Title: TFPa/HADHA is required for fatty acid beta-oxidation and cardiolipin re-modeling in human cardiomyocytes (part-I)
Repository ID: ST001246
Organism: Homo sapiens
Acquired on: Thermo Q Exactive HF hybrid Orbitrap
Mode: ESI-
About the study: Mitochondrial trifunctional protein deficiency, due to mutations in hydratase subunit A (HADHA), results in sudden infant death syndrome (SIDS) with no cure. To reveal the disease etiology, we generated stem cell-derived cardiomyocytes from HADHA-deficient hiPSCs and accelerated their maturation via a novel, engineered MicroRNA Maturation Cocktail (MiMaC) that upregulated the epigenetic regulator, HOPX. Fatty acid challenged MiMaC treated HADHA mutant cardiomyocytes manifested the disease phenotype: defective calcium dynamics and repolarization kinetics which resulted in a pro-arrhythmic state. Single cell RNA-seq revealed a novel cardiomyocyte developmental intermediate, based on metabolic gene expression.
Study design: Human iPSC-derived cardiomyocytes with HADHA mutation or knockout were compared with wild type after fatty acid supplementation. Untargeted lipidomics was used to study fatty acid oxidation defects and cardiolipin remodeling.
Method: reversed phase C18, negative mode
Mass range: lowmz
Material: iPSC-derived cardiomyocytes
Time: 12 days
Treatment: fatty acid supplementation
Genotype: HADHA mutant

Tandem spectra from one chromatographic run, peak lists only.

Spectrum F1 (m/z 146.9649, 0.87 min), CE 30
|mz|Intensity (%)|
|:---|:---|
|102.4912|100|
|112.9468|96|
|120.4653|93|

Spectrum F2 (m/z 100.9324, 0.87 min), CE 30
|mz|Intensity (%)|
|:---|:---|
|99.9246|77|
|100.9247|16|
|100.9322|100|
|100.9659|3|

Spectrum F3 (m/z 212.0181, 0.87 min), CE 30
|mz|Intensity (%)|
|:---|:---|
|92.0493|32|
|136.0428|22|
|141.0004|31|
|146.0965|48|
|148.1122|100|
|156.0113|20|

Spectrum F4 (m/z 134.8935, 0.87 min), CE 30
|mz|Intensity (%)|
|:---|:---|
|99.9244|2|
|134.8936|100|

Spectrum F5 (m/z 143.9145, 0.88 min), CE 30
|mz|Intensity (%)|
|:---|:---|
|99.9246|100|
|143.9145|17|

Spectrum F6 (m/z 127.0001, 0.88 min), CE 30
|mz|Intensity (%)|
|:---|:---|
|85.2692|90|
|99.1310|100|

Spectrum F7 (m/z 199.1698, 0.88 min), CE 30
|mz|Intensity (%)|
|:---|:---|
|92.9267|3|
|116.9275|1|
|136.8601|1|
|156.8938|1|
|199.1698|100|

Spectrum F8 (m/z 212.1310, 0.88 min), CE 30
|mz|Intensity (%)|
|:---|:---|
|92.0493|33|
|134.0269|6|
|136.0425|21|
|141.0004|30|
|146.0964|52|
|148.1121|100|
|156.0115|20|

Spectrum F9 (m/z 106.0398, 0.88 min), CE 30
|mz|Intensity (%)|
|:---|:---|
|72.4665|3|
|90.0084|6|
|106.0398|100|

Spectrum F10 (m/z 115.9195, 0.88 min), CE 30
|mz|Intensity (%)|
|:---|:---|
|89.0132|56|
|99.9243|22|
|115.9195|100|

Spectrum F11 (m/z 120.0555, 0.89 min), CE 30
|mz|Intensity (%)|
|:---|:---|
|72.0623|6|
|120.0559|100|

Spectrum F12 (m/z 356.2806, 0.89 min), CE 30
|mz|Intensity (%)|
|:---|:---|
|84.0622|47|
|218.5407|100|
|218.5625|64|
|320.1112|49|

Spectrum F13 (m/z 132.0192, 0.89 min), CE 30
|mz|Intensity (%)|
|:---|:---|
|77.0131|100|
|91.0293|53|
|129.9856|29|

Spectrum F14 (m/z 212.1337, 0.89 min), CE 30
|mz|Intensity (%)|
|:---|:---|
|92.0494|28|
|136.0426|20|
|141.0006|32|
|146.0966|43|
|148.1122|100|
|156.0119|22|

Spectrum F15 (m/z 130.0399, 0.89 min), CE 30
|mz|Intensity (%)|
|:---|:---|
|88.6206|11|
|89.0132|47|
|107.4465|13|
|124.4436|12|
|130.0402|100|

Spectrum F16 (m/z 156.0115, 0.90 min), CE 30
|mz|Intensity (%)|
|:---|:---|
|79.9800|2|
|92.0493|41|
|102.0083|1|
|129.0445|3|
|156.0115|100|

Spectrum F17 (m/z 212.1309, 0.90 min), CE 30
|mz|Intensity (%)|
|:---|:---|
|92.0492|33|
|136.0426|21|
|141.0005|33|
|146.0964|43|
|148.1121|100|
|156.0115|19|

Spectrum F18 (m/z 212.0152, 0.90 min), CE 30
|mz|Intensity (%)|
|:---|:---|
|92.0493|30|
|134.0272|6|
|136.0427|21|
|141.0005|32|
|146.0965|47|
|148.1122|100|
|156.0115|24|

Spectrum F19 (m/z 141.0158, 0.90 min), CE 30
|mz|Intensity (%)|
|:---|:---|
|108.5927|100|
|113.0956|95|

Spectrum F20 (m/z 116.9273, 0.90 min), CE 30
|mz|Intensity (%)|
|:---|:---|
|99.9246|24|
|116.9272|100|

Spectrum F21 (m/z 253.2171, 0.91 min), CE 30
|mz|Intensity (%)|
|:---|:---|
|214.6992|4|
|222.1775|1|
|253.2173|100|

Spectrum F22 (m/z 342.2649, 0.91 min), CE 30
|mz|Intensity (%)|
|:---|:---|
|106.4916|63|
|113.3917|64|
|136.0865|64|
|191.7641|69|
|197.1751|74|
|220.8226|100|

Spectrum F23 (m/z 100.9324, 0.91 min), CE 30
|mz|Intensity (%)|
|:---|:---|
|99.9245|75|
|100.9246|17|
|100.9322|100|
|100.9662|2|

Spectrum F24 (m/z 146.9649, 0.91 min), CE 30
|mz|Intensity (%)|
|:---|:---|
|75.6088|71|
|75.7133|71|
|87.1981|100|
|104.4966|81|
|111.6912|87|
|139.6554|92|

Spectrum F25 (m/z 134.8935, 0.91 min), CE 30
|mz|Intensity (%)|
|:---|:---|
|99.9242|1|
|134.8936|100|

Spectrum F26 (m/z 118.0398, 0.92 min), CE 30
|mz|Intensity (%)|
|:---|:---|
|91.0289|62|
|100.9246|61|
|101.0602|10|
|108.9268|12|
|118.0398|100|

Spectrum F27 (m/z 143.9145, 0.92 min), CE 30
|mz|Intensity (%)|
|:---|:---|
|99.9246|100|
|143.9150|11|

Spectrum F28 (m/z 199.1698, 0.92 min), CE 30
|mz|Intensity (%)|
|:---|:---|
|92.9268|3|
|99.9250|1|
|164.8355|1|
|199.1698|100|

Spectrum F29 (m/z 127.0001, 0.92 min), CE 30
|mz|Intensity (%)|
|:---|:---|
|126.9039|100|

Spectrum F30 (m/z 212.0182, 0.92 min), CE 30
|mz|Intensity (%)|
|:---|:---|
|92.0493|29|
|134.0270|6|
|136.0427|21|
|141.0004|29|
|146.0964|44|
|148.1122|100|
|156.0114|20|
